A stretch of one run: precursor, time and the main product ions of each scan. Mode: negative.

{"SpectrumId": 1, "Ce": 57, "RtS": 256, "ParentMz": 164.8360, "moz": [164.8360,121.0293,116.9957,94.9937,90.9119,66.9989,51.0212], "abundance": [100,8,5,5,4,5,4]}

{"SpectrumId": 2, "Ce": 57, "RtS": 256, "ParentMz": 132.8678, "moz": [132.8678,115.9211,80.0382,53.9813,52.9634], "abundance": [100,11,5,4,6]}

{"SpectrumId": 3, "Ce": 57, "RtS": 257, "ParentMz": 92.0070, "moz": [70.1533,52.8432], "abundance": [98,100]}

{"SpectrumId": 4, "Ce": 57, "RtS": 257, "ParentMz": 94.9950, "moz": [94.9950,78.7577,61.7772,57.5782], "abundance": [100,13,14,12]}

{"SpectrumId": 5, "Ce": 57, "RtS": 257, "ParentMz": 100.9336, "moz": [100.9333,98.6071,88.1764,86.3377,75.8008,68.6616,68.1140,62.6449,59.1219,55.6327], "abundance": [100,48,49,48,55,53,48,47,47,49]}

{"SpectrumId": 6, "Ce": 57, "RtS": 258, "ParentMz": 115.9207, "moz": [115.9206,99.9258,76.0073], "abundance": [100,75,6]}

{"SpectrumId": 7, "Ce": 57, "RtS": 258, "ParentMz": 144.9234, "moz": [115.9205,104.9951,80.9959,77.0042,69.8851,52.9482], "abundance": [100,36,40,32,30,29]}

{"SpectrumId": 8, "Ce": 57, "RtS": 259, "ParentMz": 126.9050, "moz": [126.9049,92.2702,85.0718,74.9923,56.3411,54.3836,53.2940], "abundance": [100,1,1,1,1,1,1]}

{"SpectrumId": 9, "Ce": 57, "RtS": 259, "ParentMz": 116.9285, "moz": [116.9285,99.9257,99.0088,73.0295], "abundance": [100,83,4,38]}

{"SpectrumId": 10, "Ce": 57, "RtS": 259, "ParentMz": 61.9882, "moz": [61.9882], "abundance": [100]}

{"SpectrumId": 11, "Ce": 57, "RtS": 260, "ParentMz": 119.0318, "moz": [119.0317,99.8457,77.1954,75.0420,57.9145,51.1243], "abundance": [20,14,12,100,13,13]}

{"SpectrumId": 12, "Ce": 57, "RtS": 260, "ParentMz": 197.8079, "moz": [197.8080,162.8391,160.8421,153.9001,61.9883], "abundance": [57,100,32,4,8]}

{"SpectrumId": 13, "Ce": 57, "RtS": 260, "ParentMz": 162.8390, "moz": [162.8391,142.9922,118.9925,92.9956,83.9853], "abundance": [100,2,11,7,2]}

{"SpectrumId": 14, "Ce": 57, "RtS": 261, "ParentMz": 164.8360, "moz": [164.8364,121.2840,121.0295,97.7569,90.4790,60.0771], "abundance": [100,5,6,6,6,6]}

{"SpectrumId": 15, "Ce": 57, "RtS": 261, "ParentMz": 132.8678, "moz": [132.8678,120.0474,115.9201,115.8410,92.0032], "abundance": [100,4,8,6,4]}

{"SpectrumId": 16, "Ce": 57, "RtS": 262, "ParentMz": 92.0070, "moz": [61.1531,53.2107], "abundance": [100,93]}

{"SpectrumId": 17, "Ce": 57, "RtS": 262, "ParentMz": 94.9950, "moz": [94.9951,76.9700], "abundance": [100,22]}

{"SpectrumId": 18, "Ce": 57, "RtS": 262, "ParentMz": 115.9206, "moz": [115.9207,99.9257,57.4287,54.7537], "abundance": [100,85,8,10]}

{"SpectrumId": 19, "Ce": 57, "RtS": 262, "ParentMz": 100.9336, "moz": [100.9336,96.7414,50.7897], "abundance": [100,96,84]}

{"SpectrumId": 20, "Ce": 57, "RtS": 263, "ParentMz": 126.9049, "moz": [126.9049,96.4530], "abundance": [100,1]}

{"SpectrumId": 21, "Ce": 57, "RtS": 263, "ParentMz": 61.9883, "moz": [61.9882], "abundance": [100]}

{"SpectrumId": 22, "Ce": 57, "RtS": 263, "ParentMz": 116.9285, "moz": [116.9284,100.9255,99.9258,95.1020,73.0295], "abundance": [100,5,69,4,24]}

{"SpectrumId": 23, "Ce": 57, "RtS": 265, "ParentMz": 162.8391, "moz": [162.8392,142.9924,118.9926,92.9958,61.9881], "abundance": [100,3,14,8,2]}

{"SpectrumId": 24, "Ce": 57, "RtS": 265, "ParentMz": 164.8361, "moz": [164.8360,156.1185,121.0298,121.0096,116.9962,104.9086], "abundance": [100,5,6,6,5,6]}

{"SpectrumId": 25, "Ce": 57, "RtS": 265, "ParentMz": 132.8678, "moz": [132.8679,115.9201,77.0063,58.2588], "abundance": [100,4,4,4]}

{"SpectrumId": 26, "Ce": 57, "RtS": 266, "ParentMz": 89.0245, "moz": [89.0244,59.6453], "abundance": [100,2]}

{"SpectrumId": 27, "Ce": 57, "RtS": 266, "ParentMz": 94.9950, "moz": [94.9949,86.0585,76.9702,51.9001], "abundance": [100,14,18,13]}

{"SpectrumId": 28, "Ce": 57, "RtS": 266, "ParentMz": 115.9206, "moz": [115.9206,99.9258,80.2356,77.4719,62.3380,61.6809,58.1809], "abundance": [99,100,13,10,9,10,9]}

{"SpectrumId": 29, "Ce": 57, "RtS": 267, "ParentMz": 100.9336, "moz": [100.9340,85.7545,75.7994,72.9301,60.5326,53.3464,51.4579], "abundance": [100,78,67,60,58,57,58]}

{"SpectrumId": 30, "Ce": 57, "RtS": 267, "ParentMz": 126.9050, "moz": [126.9049,72.3990], "abundance": [100,1]}

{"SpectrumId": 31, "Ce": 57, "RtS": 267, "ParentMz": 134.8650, "moz": [134.8654,113.4382,89.4701,88.7920,78.4398,71.9896,66.3584,57.7404], "abundance": [100,3,3,4,4,3,3,3]}

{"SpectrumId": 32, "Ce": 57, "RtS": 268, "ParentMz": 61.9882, "moz": [61.9882], "abundance": [100]}

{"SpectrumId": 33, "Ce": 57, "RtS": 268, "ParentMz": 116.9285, "moz": [116.9286,114.1395,99.9258,94.9447,73.0295], "abundance": [100,4,72,4,20]}

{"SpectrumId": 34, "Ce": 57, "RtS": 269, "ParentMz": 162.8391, "moz": [162.8392,142.9922,126.0136,118.9926,92.9958,77.9456,61.9883], "abundance": [100,5,2,12,7,2,2]}

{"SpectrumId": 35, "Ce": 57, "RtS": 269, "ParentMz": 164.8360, "moz": [164.8360,126.2934,74.2190,60.0363], "abundance": [100,6,5,7]}

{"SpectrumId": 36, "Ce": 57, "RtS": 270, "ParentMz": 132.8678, "moz": [132.8679,115.9208,102.5622,94.4671,88.0886,87.6886,76.6793,51.7019], "abundance": [100,5,4,3,3,3,4,4]}

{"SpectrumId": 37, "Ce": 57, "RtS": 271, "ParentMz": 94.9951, "moz": [94.9951,76.9701,59.2873,54.1448], "abundance": [100,25,14,17]}

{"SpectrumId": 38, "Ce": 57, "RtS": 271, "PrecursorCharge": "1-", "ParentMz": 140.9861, "moz": [132.8542,102.8581,50.0517], "abundance": [100,91,91]}

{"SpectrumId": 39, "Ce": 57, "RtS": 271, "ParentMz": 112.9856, "moz": [68.9958], "abundance": [100]}

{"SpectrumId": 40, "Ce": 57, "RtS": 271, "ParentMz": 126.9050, "moz": [126.9049,65.9571,57.8140], "abundance": [100,1,1]}

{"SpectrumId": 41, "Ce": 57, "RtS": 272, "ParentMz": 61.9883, "moz": [61.9883], "abundance": [100]}

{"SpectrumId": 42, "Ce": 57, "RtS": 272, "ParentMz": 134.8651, "moz": [134.8653,58.2235,51.6217], "abundance": [100,3,3]}

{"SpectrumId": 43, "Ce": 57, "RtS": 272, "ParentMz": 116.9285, "moz": [116.9285,100.9259,99.9258,73.0296], "abundance": [100,5,71,20]}

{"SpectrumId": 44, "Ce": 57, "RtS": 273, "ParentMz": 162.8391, "moz": [162.8392,142.9922,134.8600,118.9924,92.9958,61.9885,55.0798], "abundance": [100,3,2,12,5,2,2]}

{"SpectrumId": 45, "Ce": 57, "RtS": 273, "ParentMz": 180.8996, "moz": [162.0643,150.7705,150.5086], "abundance": [98,97,100]}

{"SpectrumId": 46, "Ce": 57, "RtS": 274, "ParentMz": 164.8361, "moz": [164.8362,162.5369,121.0298,98.1502,65.0580,62.8527,52.3570], "abundance": [100,5,5,4,4,4,4]}

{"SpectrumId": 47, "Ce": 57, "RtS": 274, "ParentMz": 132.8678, "moz": [132.8678,104.1613,78.7651,72.3908,58.3309], "abundance": [100,4,3,3,3]}

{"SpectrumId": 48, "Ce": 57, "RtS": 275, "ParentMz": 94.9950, "moz": [94.9950,91.5226,66.8989], "abundance": [100,10,13]}

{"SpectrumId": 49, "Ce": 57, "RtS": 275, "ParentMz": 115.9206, "moz": [115.9205,105.3416,104.9024,100.4114,99.9258,75.7919], "abundance": [100,11,12,11,47,15]}

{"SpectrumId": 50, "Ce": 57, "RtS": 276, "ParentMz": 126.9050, "moz": [126.9050,124.0144,104.9118,96.9747], "abundance": [100,1,1,1]}

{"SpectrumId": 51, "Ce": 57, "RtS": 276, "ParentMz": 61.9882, "moz": [61.9883], "abundance": [100]}

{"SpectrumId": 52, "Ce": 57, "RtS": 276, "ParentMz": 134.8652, "moz": [134.8653,129.8329,107.2483,97.7240,88.7436,69.8580,68.6672], "abundance": [100,3,3,3,3,3,3]}

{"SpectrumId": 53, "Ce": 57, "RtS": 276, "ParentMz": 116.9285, "moz": [116.9286,103.0163,99.9258,73.0294], "abundance": [100,3,66,10]}

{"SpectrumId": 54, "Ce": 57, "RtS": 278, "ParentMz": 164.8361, "moz": [164.8363,148.7439,129.4800,91.1287], "abundance": [100,5,4,6]}

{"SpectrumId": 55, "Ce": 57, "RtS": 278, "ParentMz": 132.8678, "moz": [132.8678,94.8071,76.2931,75.7909,70.8386,66.3995,60.4437,59.1283], "abundance": [100,3,3,3,3,3,3,3]}

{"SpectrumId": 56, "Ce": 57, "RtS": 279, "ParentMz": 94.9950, "moz": [94.9951,76.9698,60.0874], "abundance": [100,32,10]}

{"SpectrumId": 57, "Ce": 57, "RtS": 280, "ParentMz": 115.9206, "moz": [115.9207,99.9257,61.9313,52.0635], "abundance": [100,83,13,12]}

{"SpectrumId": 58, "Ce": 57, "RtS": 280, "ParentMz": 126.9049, "moz": [126.9049,85.0508,80.0293,50.9785], "abundance": [100,1,1,1]}

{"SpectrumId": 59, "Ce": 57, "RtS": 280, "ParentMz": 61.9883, "moz": [61.9882], "abundance": [100]}

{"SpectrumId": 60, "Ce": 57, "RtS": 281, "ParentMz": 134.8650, "moz": [134.8654,123.0454,72.0916,71.0827], "abundance": [100,3,3,2]}

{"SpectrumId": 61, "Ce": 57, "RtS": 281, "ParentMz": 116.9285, "moz": [116.9285,99.9258,73.0294,66.9681], "abundance": [100,74,14,4]}

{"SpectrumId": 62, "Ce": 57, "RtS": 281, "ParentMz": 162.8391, "moz": [162.8391,142.9925,118.9924,92.9958], "abundance": [100,2,8,4]}

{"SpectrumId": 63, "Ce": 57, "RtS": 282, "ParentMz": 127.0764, "moz": [73.0896], "abundance": [100]}

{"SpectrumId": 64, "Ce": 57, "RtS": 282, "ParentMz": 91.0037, "moz": [75.9856], "abundance": [100]}

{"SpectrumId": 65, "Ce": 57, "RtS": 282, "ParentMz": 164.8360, "moz": [164.8362,154.4419,99.5473,82.3102,72.3400,53.2297,53.1657], "abundance": [100,5,5,5,5,4,4]}

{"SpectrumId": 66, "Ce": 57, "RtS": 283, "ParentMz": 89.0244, "moz": [89.0244,73.8038], "abundance": [100,4]}

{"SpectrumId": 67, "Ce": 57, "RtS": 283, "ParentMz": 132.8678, "moz": [132.8678,114.0835,94.6529,76.3533,67.8341,66.3881,59.7423,58.9312,53.8177], "abundance": [100,3,3,3,3,3,2,3,2]}

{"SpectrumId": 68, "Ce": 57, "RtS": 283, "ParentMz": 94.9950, "moz": [94.9950,76.9698], "abundance": [100,17]}

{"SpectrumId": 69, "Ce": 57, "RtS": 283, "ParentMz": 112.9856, "moz": [68.9957], "abundance": [100]}

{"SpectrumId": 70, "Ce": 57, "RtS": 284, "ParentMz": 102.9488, "moz": [87.9253,74.2567,65.5318,61.5703,59.0135], "abundance": [100,48,58,50,75]}

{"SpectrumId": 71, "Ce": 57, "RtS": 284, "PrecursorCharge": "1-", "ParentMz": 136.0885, "moz": [95.5218,92.9195,92.0653,87.7874,76.7686,68.5823], "abundance": [16,19,100,14,16,14]}

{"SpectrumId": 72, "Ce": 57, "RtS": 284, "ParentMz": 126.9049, "moz": [127.0766,126.9328,126.9049,126.8820,126.8715], "abundance": [1,1,100,2,1]}

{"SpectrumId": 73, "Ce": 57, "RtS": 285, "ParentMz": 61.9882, "moz": [61.9883], "abundance": [100]}

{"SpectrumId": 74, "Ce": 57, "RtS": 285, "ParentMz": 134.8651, "moz": [134.8653,96.5790,56.0614,55.1102], "abundance": [100,3,2,2]}

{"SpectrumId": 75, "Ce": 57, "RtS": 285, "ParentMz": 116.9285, "moz": [116.9285,99.9258,73.0292], "abundance": [100,78,5]}

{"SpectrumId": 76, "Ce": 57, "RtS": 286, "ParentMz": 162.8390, "moz": [162.8391,118.9927,92.9956], "abundance": [100,6,4]}

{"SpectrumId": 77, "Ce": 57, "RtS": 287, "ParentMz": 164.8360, "moz": [164.8361,143.6481,61.2149,53.4798], "abundance": [100,4,4,4]}

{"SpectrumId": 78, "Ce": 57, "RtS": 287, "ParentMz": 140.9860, "moz": [80.3443,76.3595,56.6978], "abundance": [87,92,100]}

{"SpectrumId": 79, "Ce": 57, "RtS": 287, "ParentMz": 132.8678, "moz": [132.8678,118.1676,89.8060,64.1581,64.0554,52.2608], "abundance": [100,3,2,3,2,2]}

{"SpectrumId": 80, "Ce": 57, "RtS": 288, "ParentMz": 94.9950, "moz": [94.9950,76.9699,69.7867], "abundance": [100,16,8]}

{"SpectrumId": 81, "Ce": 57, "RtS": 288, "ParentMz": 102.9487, "moz": [87.9251,59.0138,54.0511], "abundance": [100,74,52]}

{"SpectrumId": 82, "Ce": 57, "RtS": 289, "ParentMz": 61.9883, "moz": [61.9882], "abundance": [100]}

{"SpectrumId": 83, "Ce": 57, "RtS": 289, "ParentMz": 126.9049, "moz": [126.9324,126.9049,126.8824], "abundance": [2,100,3]}

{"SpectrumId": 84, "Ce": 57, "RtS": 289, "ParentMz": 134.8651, "moz": [134.8652,69.2088], "abundance": [100,2]}

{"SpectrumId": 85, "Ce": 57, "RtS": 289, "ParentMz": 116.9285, "moz": [116.9285,99.9258,73.0294], "abundance": [100,69,8]}

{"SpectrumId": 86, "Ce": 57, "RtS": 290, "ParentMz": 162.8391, "moz": [162.8391,118.9924,94.0328,92.9959,63.9965,60.0213,59.0230], "abundance": [100,5,1,3,1,1,1]}

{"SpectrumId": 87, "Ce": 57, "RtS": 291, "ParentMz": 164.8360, "moz": [164.8362,153.8443,88.9309,68.0464], "abundance": [100,4,4,3]}

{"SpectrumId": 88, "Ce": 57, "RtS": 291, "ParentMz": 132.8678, "moz": [132.8677,108.5709], "abundance": [100,3]}

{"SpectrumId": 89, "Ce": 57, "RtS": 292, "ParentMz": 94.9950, "moz": [94.9951,82.4131,76.9701,64.1489,61.4715,55.4033], "abundance": [100,10,16,8,8,9]}

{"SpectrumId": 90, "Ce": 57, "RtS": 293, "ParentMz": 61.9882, "moz": [61.9882], "abundance": [100]}

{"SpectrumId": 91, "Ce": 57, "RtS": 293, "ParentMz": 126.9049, "moz": [126.9340,126.9049,126.8824], "abundance": [2,100,4]}

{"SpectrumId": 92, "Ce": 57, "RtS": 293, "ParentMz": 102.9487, "moz": [87.9252,79.3288,76.9358,63.4455,61.0972,59.0450], "abundance": [100,47,52,48,48,49]}

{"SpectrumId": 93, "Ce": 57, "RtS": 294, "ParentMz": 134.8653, "moz": [134.8652,63.9832], "abundance": [100,2]}

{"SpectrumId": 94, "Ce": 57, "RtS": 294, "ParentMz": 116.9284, "moz": [116.9285,99.9258,98.0336,73.0297], "abundance": [100,82,4,9]}

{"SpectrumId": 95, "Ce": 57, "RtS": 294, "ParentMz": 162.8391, "moz": [162.8391,118.9925,92.9959], "abundance": [100,6,3]}

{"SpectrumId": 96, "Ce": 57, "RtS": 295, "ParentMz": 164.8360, "moz": [164.8361,113.4230,102.6692,99.3164,95.4794], "abundance": [100,4,4,4,4]}

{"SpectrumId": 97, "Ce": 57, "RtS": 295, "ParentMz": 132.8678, "moz": [132.8678,115.9202,113.0891,68.7561,67.1755], "abundance": [100,3,2,3,2]}

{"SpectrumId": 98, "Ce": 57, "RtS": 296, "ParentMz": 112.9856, "moz": [112.9855,68.9957], "abundance": [4,100]}

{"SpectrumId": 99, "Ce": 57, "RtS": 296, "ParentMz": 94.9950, "moz": [94.9951,79.7363,76.9699,74.4356,61.8472,59.9003], "abundance": [100,9,20,10,9,9]}

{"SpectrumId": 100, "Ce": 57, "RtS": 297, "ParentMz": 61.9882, "moz": [61.9882], "abundance": [100]}

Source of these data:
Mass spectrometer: Thermo Q Exactive HF hybrid Orbitrap
Run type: blank
Data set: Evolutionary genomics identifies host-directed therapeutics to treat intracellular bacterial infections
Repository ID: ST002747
